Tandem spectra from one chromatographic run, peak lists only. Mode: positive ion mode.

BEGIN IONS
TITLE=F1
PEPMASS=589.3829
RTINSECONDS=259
307.1860 100
207.0993 44
247.1292 35
289.1734 31
308.1910 29
290.1825 11
208.1046 11
321.1208 10
305.1355 9
309.1924 9
219.1276 8
206.9979 8
303.1465 7
568.4086 7
247.0750 7
321.1549 7
318.0631 7
204.1217 7
210.0499 7
305.1658 7
181.0543 6
195.1078 6
END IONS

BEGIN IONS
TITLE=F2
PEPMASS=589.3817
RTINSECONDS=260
307.1868 100
207.0997 45
247.1305 21
308.1902 16
305.1448 9
248.1319 9
205.0810 8
307.0508 8
251.0908 8
289.1768 7
264.1340 7
478.2620 7
208.1027 7
149.0990 6
193.0893 6
154.9957 6
304.3195 6
341.0000 6
195.1059 6
246.1261 6
322.1399 6
280.0727 5
END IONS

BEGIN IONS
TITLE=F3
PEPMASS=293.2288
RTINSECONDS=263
160.1326 100
247.1243 56
291.1970 53
145.0973 50
193.0809 46
111.0473 44
219.1395 39
69.0912 36
273.1844 36
105.0712 35
125.0440 35
247.2347 34
291.1444 34
153.0027 33
235.1325 33
243.1772 33
139.0792 31
148.0802 31
161.1078 31
237.1850 30
120.0935 29
119.0836 29
END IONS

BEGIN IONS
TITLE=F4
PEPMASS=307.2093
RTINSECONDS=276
205.0845 100
305.1591 31
264.1945 13
206.0878 12
227.1397 11
177.0873 10
152.9448 10
287.1578 10
179.0642 8
269.1049 8
149.0924 8
290.1858 8
109.1008 7
147.0840 7
143.0881 7
173.0784 7
175.0055 7
195.0355 7
105.0344 7
249.1927 7
259.1628 7
178.0807 7
END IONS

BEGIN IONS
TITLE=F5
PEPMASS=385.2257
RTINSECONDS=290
309.2028 100
339.1552 39
383.2177 22
165.0518 18
307.1890 18
249.1057 12
308.1568 11
298.1529 11
235.1260 10
325.1690 10
340.1551 10
321.0651 10
212.1284 9
196.0649 8
305.1388 8
142.0802 8
109.0263 8
265.0390 8
219.1773 8
295.1610 8
194.0858 7
250.9403 7
END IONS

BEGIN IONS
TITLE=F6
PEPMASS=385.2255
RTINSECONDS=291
309.2029 100
310.2071 23
383.2185 16
339.1531 14
166.0958 9
298.1510 9
291.1936 8
149.0925 7
235.1302 6
165.0528 6
341.1616 6
239.1005 6
207.1019 5
307.1843 5
308.1918 5
244.1013 5
355.2426 5
66.0112 5
195.0961 5
242.0515 5
365.1190 5
202.0870 4
END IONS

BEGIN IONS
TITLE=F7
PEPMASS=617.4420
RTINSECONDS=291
331.1850 100
332.1832 21
191.0662 18
313.1717 17
188.0775 15
247.0621 9
315.1730 8
461.1347 8
205.0806 8
215.0992 8
307.1624 8
147.0235 7
205.0180 7
309.2303 7
235.0343 7
120.0300 7
191.0288 7
217.0934 7
438.1752 7
460.8655 7
387.1908 7
151.0810 6
END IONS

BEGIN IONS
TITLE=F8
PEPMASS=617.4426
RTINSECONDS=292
331.1834 100
188.0788 21
335.1756 19
257.1117 17
332.1854 16
131.0063 12
211.0662 12
311.1566 11
329.1597 10
411.2697 10
177.0517 9
288.1669 8
166.0941 8
103.9891 8
300.1675 8
210.1565 7
248.0737 7
312.1576 7
352.1776 7
347.0721 7
246.1154 7
314.1743 7
END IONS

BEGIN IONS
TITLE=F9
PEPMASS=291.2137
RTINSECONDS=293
160.1299 100
289.1783 47
229.0730 44
273.2196 43
289.0765 35
289.2268 28
161.1481 28
142.1206 26
196.0875 25
208.1333 25
229.1108 25
225.1278 24
151.1438 24
289.1239 22
207.1353 22
227.0894 22
181.0489 22
289.1476 21
152.9756 21
211.1560 21
285.0035 21
109.1013 20
END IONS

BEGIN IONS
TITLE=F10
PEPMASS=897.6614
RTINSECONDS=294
611.3807 100
307.1577 69
325.1690 67
211.0642 54
229.0756 36
612.3854 22
479.2664 22
308.1581 22
326.1669 21
343.1781 18
383.1698 18
480.2804 13
225.0768 11
243.0918 9
613.3867 9
247.0878 9
257.1050 8
575.3578 8
384.1736 8
323.1505 8
313.1687 7
331.1870 7
END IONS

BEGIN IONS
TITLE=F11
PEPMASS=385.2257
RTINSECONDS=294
309.2035 100
310.2074 30
339.1592 29
149.0930 14
383.2159 12
257.1126 11
292.1968 7
311.1555 6
369.1862 6
235.1254 6
365.3026 6
211.0636 5
297.1446 5
174.0879 5
291.1932 4
72.0079 4
309.0873 4
299.1589 4
269.2159 4
133.0645 4
212.0706 4
257.2504 4
END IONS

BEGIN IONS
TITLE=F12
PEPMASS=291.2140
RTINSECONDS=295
140.1019 100
289.1753 92
160.1332 79
247.0874 73
160.0561 61
211.0647 58
285.1614 58
271.7426 57
171.1177 55
275.1883 55
143.0881 52
288.3123 52
184.1252 51
219.1158 47
255.1773 47
145.1763 46
245.1268 46
160.0787 45
183.0305 45
289.0829 45
179.0700 44
200.0676 44
END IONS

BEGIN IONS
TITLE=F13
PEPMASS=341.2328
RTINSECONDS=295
207.0994 100
339.1949 60
323.1900 48
173.1333 34
209.1048 33
325.2179 31
253.1579 28
149.0944 26
277.1815 26
208.1045 26
91.0540 22
237.1026 21
256.1899 20
274.1988 20
153.0691 19
231.0306 19
325.1222 19
232.1118 18
303.1298 18
306.2563 18
150.0702 18
207.1410 18
END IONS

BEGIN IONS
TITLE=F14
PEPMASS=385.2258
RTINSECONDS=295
309.2043 100
339.1562 42
149.0929 20
383.2170 16
310.2086 16
341.1507 6
245.1159 6
291.1913 6
195.1010 5
235.1274 5
180.0701 5
150.0988 5
368.1986 5
367.1832 4
343.1781 4
179.1766 4
233.0861 4
245.1530 3
165.9557 3
181.0569 3
347.2905 3
255.0972 3
END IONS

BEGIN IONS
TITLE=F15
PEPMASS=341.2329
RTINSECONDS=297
207.0979 100
339.1931 81
291.1930 37
105.0664 35
324.2220 32
211.0606 26
277.1825 26
167.1011 25
229.0760 24
185.0959 24
323.1983 23
208.1035 22
297.1819 21
195.0716 18
146.1009 17
283.1753 16
125.0172 16
213.0572 16
234.1354 16
145.0587 15
149.1330 15
158.1132 15
END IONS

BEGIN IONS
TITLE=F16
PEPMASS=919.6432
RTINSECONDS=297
633.3636 100
639.3818 50
347.1598 42
405.1508 30
635.3806 28
353.1677 24
634.3624 24
501.2443 22
307.1578 21
502.2516 19
205.0781 18
309.2097 17
363.1864 16
349.1599 16
229.0805 16
229.0143 15
251.0605 15
227.0609 15
313.1723 15
266.0057 14
597.3398 14
632.3933 13
END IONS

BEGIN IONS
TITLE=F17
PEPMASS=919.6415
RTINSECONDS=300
633.3647 100
639.3858 55
405.1528 50
634.3710 41
307.1556 41
501.2445 40
331.1816 36
597.3421 31
313.1753 25
347.1510 25
325.1602 24
325.1342 24
229.0806 22
211.0715 21
406.1584 21
363.1978 20
403.1256 20
199.0105 19
348.1891 19
636.3849 19
853.4845 19
291.1476 19
END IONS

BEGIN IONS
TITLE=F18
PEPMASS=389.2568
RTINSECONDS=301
309.2033 100
207.1005 54
310.2079 34
260.1375 14
205.0829 10
291.1874 9
301.1378 9
208.1010 8
369.1792 8
231.1395 6
311.2117 6
188.1218 5
192.1585 5
153.0564 5
229.0565 5
308.1643 4
199.0784 4
239.0885 4
260.1954 4
181.0569 4
217.0732 4
262.8699 4
END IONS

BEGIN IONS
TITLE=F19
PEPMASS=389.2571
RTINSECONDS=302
309.2043 100
207.0991 56
310.2079 21
260.1372 20
208.1031 12
153.0554 10
311.2065 8
261.1410 7
291.1942 7
263.0861 7
149.0270 6
205.0832 5
357.2118 5
223.0929 5
370.1882 5
181.0515 4
301.1479 4
176.0786 4
109.0306 4
164.0808 4
245.1205 4
331.2293 4
END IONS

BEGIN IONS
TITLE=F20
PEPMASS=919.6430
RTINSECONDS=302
633.3631 100
501.2480 88
307.1537 49
615.3511 40
634.3634 38
789.9829 36
329.1512 35
502.2570 33
241.0760 32
211.0602 31
331.1856 31
575.3690 29
417.1624 29
363.1957 28
313.1772 28
325.1759 25
325.1274 24
229.0788 24
309.2005 24
349.1724 23
347.1503 22
364.1390 22
END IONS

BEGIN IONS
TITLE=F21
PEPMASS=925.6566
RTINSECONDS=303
922.0096 100
639.3812 79
339.1627 57
229.0783 51
923.0128 42
640.3865 40
353.1690 34
357.1745 33
331.1818 29
313.1729 26
307.1553 22
211.0612 20
373.1643 16
641.3801 16
217.0784 15
375.1815 15
501.2638 14
358.1707 14
435.1741 13
628.7004 13
127.0033 13
231.0578 13
END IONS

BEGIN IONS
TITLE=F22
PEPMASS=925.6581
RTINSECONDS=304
639.3776 100
922.0108 98
357.1722 39
229.0800 36
313.1758 31
640.3859 31
331.1843 30
339.1691 25
923.0140 21
211.0665 20
353.1680 17
611.3887 17
307.1559 16
269.1407 14
643.3911 14
355.1886 14
558.2905 13
217.0751 12
626.3683 11
617.3944 11
195.0966 11
199.0526 11
END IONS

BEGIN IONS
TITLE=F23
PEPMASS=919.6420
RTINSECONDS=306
229.0750 100
633.3669 100
639.3766 82
501.2373 76
519.2579 64
350.1637 61
519.0680 60
409.2140 59
775.2469 59
618.7896 58
73.0282 54
461.1395 52
511.2401 52
579.5842 52
327.1995 50
285.0739 49
311.1479 49
153.0001 48
201.0878 48
328.1145 48
339.9350 48
453.1909 48
END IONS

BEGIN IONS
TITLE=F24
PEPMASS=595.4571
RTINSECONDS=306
309.2031 100
207.0995 32
310.2080 20
208.1010 9
311.2098 7
291.1891 5
325.1706 3
292.1967 3
307.1558 2
END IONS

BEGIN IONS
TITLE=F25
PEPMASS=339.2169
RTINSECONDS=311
323.1998 100
337.1094 83
337.1760 62
337.2321 29
258.2792 23
263.1991 23
156.1101 22
277.1594 22
242.0796 22
279.9994 22
283.1217 21
154.0704 21
243.0413 21
252.0516 21
259.9835 21
181.0944 20
223.0870 20
249.0747 20
194.1194 20
278.3136 20
283.1653 20
111.0829 19
END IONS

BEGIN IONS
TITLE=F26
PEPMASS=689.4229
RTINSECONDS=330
357.2023 100
231.0979 26
339.1931 25
358.2059 17
355.1526 12
191.0665 11
325.1726 11
213.1243 9
269.1115 8
373.1711 7
587.2999 7
357.1462 6
517.9536 6
147.1324 6
168.0390 6
212.1201 6
230.0879 6
625.2972 6
319.1537 6
197.0223 6
204.0706 6
263.0895 6
END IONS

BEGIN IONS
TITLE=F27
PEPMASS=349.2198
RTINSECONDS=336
190.9905 100
275.1024 98
299.1995 94
129.0886 88
181.0997 83
223.1494 78
105.0738 77
131.0541 77
213.1299 75
251.2087 73
197.1311 72
330.2232 72
201.8081 70
297.9752 69
273.1385 67
301.1683 67
308.2201 67
217.1230 66
305.9359 66
133.0598 64
289.2151 62
169.0180 59
END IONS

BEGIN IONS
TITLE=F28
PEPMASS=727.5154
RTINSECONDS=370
725.3923 100
546.7849 87
333.1502 73
220.9391 72
699.4083 72
226.9521 69
239.0966 69
364.2969 69
641.3402 69
598.7341 68
642.3621 66
681.7892 66
262.1270 65
289.1394 65
207.0369 63
638.7574 62
219.1354 59
309.0508 59
338.9435 58
493.2778 58
135.1148 56
579.2368 56
END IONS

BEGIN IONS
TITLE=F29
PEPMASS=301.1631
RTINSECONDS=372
105.0686 100
189.1675 82
173.0933 54
299.1939 54
143.0837 46
169.1571 45
203.0815 43
205.1223 41
265.2036 40
245.0828 39
153.1226 38
183.1149 37
299.3016 37
179.7917 36
258.0575 36
266.3359 36
132.0831 35
169.9656 35
171.0024 35
217.0488 35
185.1358 35
245.2255 35
END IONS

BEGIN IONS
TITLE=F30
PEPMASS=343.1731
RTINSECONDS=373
301.1420 100
341.2135 29
283.3318 28
341.1754 28
215.1474 27
297.1401 27
163.1089 26
160.1336 26
264.2292 25
302.1974 25
225.1301 23
255.0455 23
299.8736 23
135.0780 22
198.0005 22
305.2481 22
251.0660 21
302.1456 21
319.1525 21
183.1699 21
188.0093 21
123.0398 20
END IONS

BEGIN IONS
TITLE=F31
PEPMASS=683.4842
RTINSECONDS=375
614.0348 100
259.1011 93
371.1647 92
558.1526 92
511.1488 90
501.2580 88
207.0889 83
583.3499 81
223.0953 78
403.1445 78
597.3169 78
247.0867 76
321.2003 76
478.1127 76
290.1323 75
339.2007 75
296.8864 71
117.0699 70
419.9549 70
450.2881 70
550.8514 70
606.8216 70
END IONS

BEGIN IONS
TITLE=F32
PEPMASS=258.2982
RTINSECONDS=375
111.1141 100
203.1045 92
150.0381 88
181.0510 88
189.1900 87
134.1014 77
209.0841 74
178.9870 72
186.0145 71
193.0583 69
235.0889 69
171.0807 66
158.9271 62
230.0962 62
256.3014 59
239.0910 43
END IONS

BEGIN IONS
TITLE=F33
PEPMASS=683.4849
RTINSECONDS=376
597.3162 100
244.1269 97
381.2102 97
219.0945 93
211.0483 91
246.0742 84
427.2294 84
367.1481 82
129.0520 81
214.1153 81
429.1441 81
439.0122 79
676.0707 75
414.8521 74
548.7607 74
557.3066 74
153.0514 72
367.2130 72
372.1567 72
424.2029 72
435.2258 72
608.2391 72
END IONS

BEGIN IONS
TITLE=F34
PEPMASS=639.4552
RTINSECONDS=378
363.2140 100
375.1915 93
121.1048 76
185.0681 68
321.2124 68
349.1953 68
229.1399 60
183.1051 59
325.2320 59
523.0909 59
203.0928 56
282.0634 56
358.1544 56
327.1514 55
222.1122 52
573.1510 52
123.9487 51
140.9718 51
425.3385 51
628.9673 51
215.0874 49
221.1374 48
END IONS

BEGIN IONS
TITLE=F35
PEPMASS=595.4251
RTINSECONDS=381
509.2672 100
279.2199 78
156.0649 63
184.1058 63
171.0625 60
316.1732 60
467.0031 57
351.1615 56
158.9547 55
229.0830 55
381.1714 55
401.1211 52
542.3091 52
170.0930 51
227.1246 51
343.1818 51
438.1829 51
447.1474 51
146.0668 50
281.2188 50
214.1125 49
239.0878 49
END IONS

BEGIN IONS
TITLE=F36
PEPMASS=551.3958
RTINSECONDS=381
465.2510 100
156.0425 82
403.1445 78
458.2325 68
204.1183 65
303.1324 65
181.0644 64
443.0747 64
432.1218 63
175.0234 62
287.1434 62
378.8205 58
532.5652 58
419.1682 56
171.0592 55
507.1593 55
461.0272 54
506.8609 54
321.2181 53
496.3067 53
509.1761 53
214.9169 51
END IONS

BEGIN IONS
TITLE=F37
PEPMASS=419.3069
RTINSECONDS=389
417.2596 100
220.1062 95
207.0976 93
338.2376 84
219.1031 72
350.8964 70
135.0481 65
374.0174 62
175.1077 60
370.8398 59
140.0686 58
212.0993 58
400.8782 58
168.0772 55
209.0871 55
161.1023 53
319.8785 53
352.6812 53
373.2365 53
220.9307 52
264.9643 52
284.9087 51
END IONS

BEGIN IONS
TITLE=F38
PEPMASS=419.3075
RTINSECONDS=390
219.0998 100
210.1501 91
385.2429 91
335.1831 77
207.0927 75
222.9317 73
246.1303 66
355.1893 66
301.1432 65
298.1151 62
338.2372 62
203.1356 61
208.1010 61
353.1931 58
335.3046 57
184.0706 56
217.1170 56
221.1140 56
295.0546 56
205.0575 54
354.1961 54
373.1362 54
END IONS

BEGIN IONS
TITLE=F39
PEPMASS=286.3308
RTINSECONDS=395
284.2963 100
212.1107 51
170.9402 42
143.0877 41
175.1471 40
159.0802 40
271.1385 36
162.9819 34
207.1748 32
220.9353 31
248.2079 31
265.0549 31
270.9190 31
255.1091 29
267.2432 29
267.2920 29
END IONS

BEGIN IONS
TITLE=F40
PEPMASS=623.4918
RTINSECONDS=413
323.2195 100
324.2213 17
149.0944 16
221.1137 11
321.1732 11
180.1119 9
325.2322 7
148.0858 6
129.0090 5
175.1575 5
150.0940 5
220.9333 5
206.1018 5
117.0676 4
110.9755 4
233.2006 4
308.1805 4
321.2407 4
115.0565 4
271.0465 4
305.2111 4
323.1701 4
END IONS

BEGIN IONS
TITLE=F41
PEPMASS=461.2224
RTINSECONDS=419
356.1173 100
357.1211 24
251.8803 13
79.1088 11
428.2090 11
298.1015 10
382.7426 10
441.3712 10
377.2133 10
117.0160 10
354.1887 10
220.0942 9
378.2318 9
313.2146 9
407.2947 9
178.9976 8
459.3460 8
339.2043 8
390.8839 8
400.0575 8
266.1446 7
354.8445 7
END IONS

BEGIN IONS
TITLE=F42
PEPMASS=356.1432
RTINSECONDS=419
277.1786 100
137.0579 32
278.1834 17
249.1855 12
323.2213 10
171.1171 9
120.9998 7
338.3874 7
250.2007 6
137.0955 6
279.1824 6
324.2223 6
127.0790 6
146.0740 6
190.0615 6
133.1008 5
143.0852 5
295.1829 5
220.9395 5
221.1895 5
159.1203 5
203.1924 5
END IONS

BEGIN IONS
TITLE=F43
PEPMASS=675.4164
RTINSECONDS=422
349.1761 100
350.1821 20
236.2132 11
351.1823 10
281.1554 10
179.0722 9
379.2544 9
336.2054 9
353.2605 9
265.9758 8
352.1998 8
349.2720 8
182.0485 8
358.3094 8
576.0475 8
160.9633 8
263.1209 8
305.1419 8
544.3409 8
406.9133 7
506.3413 7
608.1459 7
END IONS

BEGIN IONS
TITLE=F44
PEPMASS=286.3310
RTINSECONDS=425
284.3291 100
284.2981 27
268.2977 17
160.0152 16
127.1486 15
221.1139 15
187.1615 14
220.9600 13
240.9931 13
239.0507 13
172.0999 12
220.9350 12
187.9819 12
189.9434 12
208.1468 12
236.0142 12
283.7607 12
119.0853 11
166.1834 11
201.1238 11
269.3096 11
END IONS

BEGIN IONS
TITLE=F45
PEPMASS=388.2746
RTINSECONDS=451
386.4348 100
220.1091 93
184.0302 89
301.1848 89
339.1714 89
386.2854 89
277.1852 87
349.2398 87
266.1284 83
224.0624 76
275.1941 72
341.1241 69
175.0813 67
322.9825 67
139.0646 65
250.9526 65
350.3304 65
262.1760 46
END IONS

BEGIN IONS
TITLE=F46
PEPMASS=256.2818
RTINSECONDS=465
192.0915 100
102.0973 90
149.1280 84
183.9112 78
216.0122 76
195.9084 71
241.0487 71
235.1436 69
107.0856 65
187.0689 60
END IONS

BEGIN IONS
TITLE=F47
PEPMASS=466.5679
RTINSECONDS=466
464.3010 100
188.0990 59
262.9235 53
289.1664 51
425.0592 51
391.8950 49
243.2969 46
289.9216 46
360.2287 45
135.0629 42
332.9504 42
155.0692 41
207.0970 41
354.2593 41
340.9506 40
464.8758 40
243.1262 39
322.2276 39
365.1368 39
422.8383 39
327.9256 38
450.3632 38
END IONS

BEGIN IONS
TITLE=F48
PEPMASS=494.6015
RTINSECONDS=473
226.9495 100
288.9228 37
273.2524 33
283.1940 32
250.1457 31
426.8294 31
290.9289 30
198.7766 29
253.2081 29
381.2017 29
424.8957 29
235.1586 29
402.9758 28
325.2139 27
493.0965 27
301.2049 27
379.2808 26
450.2871 26
343.9373 25
317.0968 24
END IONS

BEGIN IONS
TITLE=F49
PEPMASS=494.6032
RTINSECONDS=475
288.9198 100
297.2458 49
242.2828 47
220.9360 45
326.8811 45
155.1113 44
354.8099 44
492.3056 43
386.1561 41
226.9454 39
437.2366 39
165.0536 38
455.3434 38
488.1548 37
491.7891 37
253.1827 36
292.0806 36
301.2704 36
244.1107 35
270.3159 35
282.9093 34
319.2230 34
END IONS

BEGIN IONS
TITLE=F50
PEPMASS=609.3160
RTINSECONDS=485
531.2455 100
550.2585 75
549.2513 64
577.2299 57
591.2561 54
473.2285 41
477.2260 39
485.2395 36
498.8536 34
504.2490 34
551.2701 34
517.2262 33
461.2697 32
475.2221 29
341.1011 28
479.2494 27
516.2597 27
234.0794 27
503.2199 27
501.3191 26
500.2102 26
559.2399 26
END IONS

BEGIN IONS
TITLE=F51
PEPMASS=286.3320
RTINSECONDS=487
284.2949 100
244.2381 43
261.2415 35
205.9985 35
145.9702 34
131.1035 33
109.1069 33
201.1855 31
174.1026 31
108.9947 30
137.1324 30
243.2319 30
220.9267 29
104.8788 29
240.0913 29
268.2877 29
207.2057 28
247.1685 28
138.8976 27
149.1273 27
155.1063 27
117.0739 26
END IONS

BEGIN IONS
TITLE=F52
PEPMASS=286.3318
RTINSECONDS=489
284.2905 100
220.9350 70
282.2198 69
268.3051 65
124.9207 56
144.9140 56
214.2223 54
284.3230 54
79.0077 52
72.0328 43
155.1037 43
223.0736 43
283.9811 43
END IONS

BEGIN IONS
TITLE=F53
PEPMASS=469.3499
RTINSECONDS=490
466.5326 100
467.5383 59
467.3051 30
467.8041 17
226.0680 11
156.9782 10
330.3586 10
357.1489 10
313.2911 9
161.0360 9
224.1153 9
451.8166 8
447.4195 8
330.8471 8
228.0532 8
375.1523 8
421.7253 8
174.0342 8
230.1648 8
342.7826 8
343.0074 7
330.9051 7
END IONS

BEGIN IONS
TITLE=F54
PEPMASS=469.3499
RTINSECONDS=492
466.5335 100
467.5370 99
467.3032 16
241.1440 13
467.8137 13
127.0923 13
451.3304 11
213.1200 11
355.2710 11
427.4831 11
303.1627 10
336.9164 10
408.1415 10
254.9400 10
259.8088 9
283.1771 9
407.2053 9
163.1441 9
423.0180 9
426.1633 9
432.2157 9
447.1587 9
END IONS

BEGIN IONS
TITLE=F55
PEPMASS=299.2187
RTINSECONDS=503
258.2740 100
171.0695 46
139.0616 41
257.1490 41
223.0288 40
211.1051 39
203.9808 39
265.1638 39
265.2221 39
230.0860 37
257.2418 37
107.0234 36
233.2392 35
297.2365 35
234.1154 34
95.0830 33
98.0694 33
238.2289 33
252.2109 33
184.8861 31
253.2074 31
END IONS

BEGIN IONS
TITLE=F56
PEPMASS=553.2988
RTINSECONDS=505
551.3401 100
299.1948 93
530.1959 90
421.9008 84
551.0500 84
440.2540 79
352.2574 78
420.1816 78
486.8710 78
420.8836 74
226.9439 71
323.1601 71
393.1875 71
300.1925 67
452.8406 67
519.2913 67
301.1951 66
342.8561 64
538.4948 64
266.9331 62
295.1732 62
313.2733 62
END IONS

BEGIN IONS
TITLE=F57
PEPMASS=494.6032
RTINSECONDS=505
270.3155 100
146.1144 71
456.4390 70
301.2181 67
189.0853 64
357.0960 63
356.9230 62
401.1673 62
181.0556 59
449.2227 58
122.1294 54
306.0383 54
492.2386 54
205.1138 53
221.1369 53
255.1272 53
202.0302 50
254.9937 50
492.5464 49
357.1299 47
429.2538 47
359.2013 46
END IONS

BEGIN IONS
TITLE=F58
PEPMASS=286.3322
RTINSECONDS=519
284.2952 100
220.9347 43
268.2954 41
151.0872 31
202.8991 27
217.2032 26
113.0920 25
237.2252 23
153.1564 22
284.3293 22
198.9947 21
243.9979 21
250.9574 21
97.1060 19
END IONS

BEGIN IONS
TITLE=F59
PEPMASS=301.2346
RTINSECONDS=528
258.2494 100
257.2440 44
259.2470 39
240.2397 25
299.2830 22
283.1863 21
117.0928 19
175.9583 19
299.1453 18
101.0579 17
151.1484 17
259.1413 17
186.1627 17
276.2548 16
187.0707 16
239.2372 15
125.1297 14
173.0454 14
258.0691 14
END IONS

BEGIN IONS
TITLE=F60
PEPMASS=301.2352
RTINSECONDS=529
258.2502 100
257.2420 42
240.2384 34
259.2530 25
109.1044 17
241.2463 17
104.0750 16
113.1321 15
276.1274 15
124.1209 15
149.1317 14
229.7567 14
147.0103 13
235.1271 12
241.0690 12
277.2729 12
276.2531 12
90.8938 12
174.1545 12
135.0518 12
195.1894 12
223.0968 12
END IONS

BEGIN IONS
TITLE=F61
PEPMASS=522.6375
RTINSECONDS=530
301.2072 100
520.6092 78
151.9888 74
190.0686 74
249.9150 74
483.3809 74
364.4055 72
451.8112 71
458.2256 69
187.0734 68
519.8301 68
520.2679 68
456.2850 62
397.8412 60
309.1720 59
269.3278 57
520.6517 54
END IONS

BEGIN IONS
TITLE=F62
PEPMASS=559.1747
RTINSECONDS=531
301.2101 100
302.2141 20
556.3500 7
196.0802 7
301.0759 7
281.0469 6
342.2440 6
227.0319 6
433.2907 6
468.2182 6
519.2495 6
299.3174 5
424.9016 5
466.3340 5
500.2841 5
525.3394 5
319.2219 5
387.0430 5
243.1004 5
514.3814 5
557.3221 5
241.0444 5
END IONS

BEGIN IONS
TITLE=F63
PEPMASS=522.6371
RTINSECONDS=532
443.1353 100
201.1173 98
374.6623 96
500.3203 96
520.5760 95
208.1373 85
149.0298 84
397.2662 84
398.2188 82
270.3120 80
293.1795 80
317.1809 80
427.3300 80
504.5268 80
271.3174 78
211.0993 76
246.8572 76
501.3669 76
236.9405 75
267.1345 75
391.0001 75
434.3482 75
END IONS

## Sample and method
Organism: Cyanobacteria
Instrument: maXis
Preparation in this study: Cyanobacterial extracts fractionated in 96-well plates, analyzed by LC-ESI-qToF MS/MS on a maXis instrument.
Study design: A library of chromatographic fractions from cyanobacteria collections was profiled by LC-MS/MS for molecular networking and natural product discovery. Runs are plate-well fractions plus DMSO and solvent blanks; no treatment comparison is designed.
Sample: method: LC-ESI-qToF MS/MS, maXis
Data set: Cyanobacteria
